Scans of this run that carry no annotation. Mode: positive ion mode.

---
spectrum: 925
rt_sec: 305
msms:
  150.100: 100.0
  156.100: 30.1
  194.000: 13.0

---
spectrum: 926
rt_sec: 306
msms:
  150.100: 100.0
  156.100: 34.0
  194.000: 6.3

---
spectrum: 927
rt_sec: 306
msms:
  150.100: 100.0
  156.100: 18.4
  194.000: 4.0

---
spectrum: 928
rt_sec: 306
msms:
  150.100: 100.0
  156.100: 21.4
  194.000: 7.2

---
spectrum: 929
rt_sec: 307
msms:
  150.100: 100.0
  156.100: 19.5
  194.000: 7.6

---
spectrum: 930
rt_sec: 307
msms:
  150.100: 100.0
  156.100: 20.3
  194.000: 4.2

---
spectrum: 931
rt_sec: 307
msms:
  150.100: 100.0
  156.100: 15.0

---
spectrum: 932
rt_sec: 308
msms:
  150.100: 100.0
  156.100: 13.3

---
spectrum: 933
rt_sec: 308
msms:
  150.100: 100.0
  156.100: 14.6

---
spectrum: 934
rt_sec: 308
msms:
  150.100: 100.0
  156.100: 14.3

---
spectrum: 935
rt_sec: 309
msms:
  150.100: 100.0
  156.100: 13.0

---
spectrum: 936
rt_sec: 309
msms:
  150.100: 100.0
  156.100: 15.0

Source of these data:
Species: Mus musculus
Acquired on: Waters Xevo-TQ-S
Method: ion-pair reversed phase LC-MS/MS, Xevo TQ-S
Dose: 30.0 microgram per kilogram
Time: 28 days
Material: Liver
Treatment: TCDD
Dataset: Prj171 Mm TCDD RDDR-28D Male
